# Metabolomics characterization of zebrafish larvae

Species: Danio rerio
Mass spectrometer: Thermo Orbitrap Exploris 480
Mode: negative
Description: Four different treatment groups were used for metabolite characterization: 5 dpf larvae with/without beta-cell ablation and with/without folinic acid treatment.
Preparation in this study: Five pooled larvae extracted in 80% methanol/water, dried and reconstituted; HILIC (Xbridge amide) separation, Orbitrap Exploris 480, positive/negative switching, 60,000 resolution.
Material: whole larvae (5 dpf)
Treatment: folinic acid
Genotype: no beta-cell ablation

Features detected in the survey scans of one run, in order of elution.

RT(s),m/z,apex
720,274.880,5.5e4
720,350.861,5.5e4
721,89.024,1.7e5
721,283.264,1.1e5
721,196.903,1.0e5
722,157.123,8.0e4
723,85.004,5.9e5
723,127.001,5.5e5
723,223.020,9.8e4
725,105.019,1.3e5
726,142.020,8.4e4
726,104.043,2.1e5
726,97.041,9.1e4
726,202.091,5.4e4
726,146.035,5.4e4
728,98.972,8.1e4
729,96.970,4.8e5
729,120.032,2.2e5
731,85.004,5.0e5
731,299.006,8.1e4
733,215.960,9.7e4
734,91.004,9.7e4
735,96.970,5.2e5
736,116.929,3.2e5
736,185.043,7.7e4
736,97.041,6.6e4
736,185.118,5.5e4
737,176.936,2.5e5
739,121.029,3.6e5
742,120.032,2.2e5
743,78.959,5.3e4
745,88.004,5.4e4
745,116.929,3.6e5
746,161.894,1.3e5
746,174.992,8.6e4
747,85.004,4.6e5
747,127.001,4.3e5
750,115.040,1.6e5
751,105.019,1.3e5
751,202.987,4.2e5
751,112.986,2.7e5
751,186.008,9.1e4
752,232.975,1.2e5
753,143.071,6.4e4
754,116.929,3.8e5
754,83.025,1.3e5
756,112.986,3.1e5
756,129.056,9.5e4
757,156.895,2.0e5
757,105.019,1.1e5
757,111.020,6.0e4
758,237.871,6.1e5
758,234.872,5.4e5
758,162.893,3.5e5
758,239.871,3.5e5
758,236.870,3.3e5
758,143.916,3.1e5
758,160.893,2.4e5
758,159.894,2.3e5
758,164.895,1.5e5
758,158.893,1.3e5
758,157.087,1.0e5
760,242.873,3.2e5
761,121.029,3.4e5
762,126.965,2.6e5
762,112.986,2.7e5
765,99.009,5.4e4
766,105.019,1.3e5
766,171.103,1.0e5
766,112.015,8.2e4
766,121.016,7.9e4
768,97.041,7.9e4
768,85.004,3.7e5
768,202.026,2.2e5
768,172.994,5.3e4
769,158.939,2.0e5
769,283.029,7.7e4
769,318.848,7.7e4
769,315.938,5.4e4
770,96.970,4.2e5
770,112.986,3.0e5
770,133.014,6.0e4
771,116.929,5.9e5
771,236.992,1.1e5
771,188.011,5.4e4
771,93.021,1.3e5
771,80.002,8.8e4
772,192.911,9.4e4
773,203.023,2.8e5
773,112.052,1.4e5
773,135.045,7.2e4
774,184.010,6.1e5
774,187.010,4.7e5
774,169.995,1.1e5
774,91.004,8.7e4
774,255.233,2.7e5
774,89.024,1.6e5
774,273.891,1.5e5
776,121.029,3.9e5
776,189.007,7.4e4
777,116.929,5.8e5
779,196.903,9.3e4
779,117.929,7.2e4
784,120.032,1.7e5
801,93.021,9.1e4
805,93.021,8.7e4
807,120.032,1.8e5
811,126.965,1.8e5
815,126.965,1.8e5
822,120.032,1.7e5
822,80.002,5.7e4
831,120.032,2.5e5
831,126.965,2.4e5
831,93.021,1.1e5
831,80.002,6.3e4
839,126.965,1.9e5
842,80.002,5.3e4
846,126.965,2.5e5
846,120.032,2.4e5
846,80.002,8.0e4
850,93.021,7.8e4
852,120.032,1.6e5
854,93.021,7.6e4
860,126.965,2.2e5
861,80.002,5.6e4
866,126.965,2.8e5
866,120.032,2.3e5
866,93.021,8.7e4
868,80.002,6.1e4
876,126.965,2.9e5
876,93.021,1.1e5
876,80.002,6.3e4
881,120.032,2.1e5
891,126.965,3.4e5
891,120.032,2.2e5
891,80.002,7.8e4
891,121.016,7.0e4
896,93.021,1.0e5
896,80.002,6.1e4
901,126.965,2.6e5
901,120.032,1.8e5
901,93.021,1.0e5
906,121.016,5.4e4
910,120.032,1.7e5
916,120.032,2.2e5
916,80.002,5.9e4
921,126.965,3.2e5
921,120.032,2.5e5
922,80.002,5.9e4
930,80.002,5.5e4
935,120.032,2.2e5
936,126.965,3.0e5
936,93.021,1.0e5
936,80.002,7.7e4
941,126.965,3.3e5
941,120.032,2.1e5
948,93.021,8.2e4
956,120.032,1.9e5
956,93.021,9.0e4
958,126.965,2.9e5
961,80.002,7.1e4
970,120.032,2.2e5
971,126.965,3.6e5
971,80.002,8.1e4
971,121.016,5.9e4
972,93.021,8.0e4
975,120.032,1.8e5
982,120.032,1.8e5
986,120.032,2.2e5
986,93.021,9.3e4
994,126.965,2.8e5
1006,126.965,3.6e5
1006,120.032,2.2e5
1006,93.021,1.1e5
1013,120.032,1.5e5
1017,120.032,1.8e5
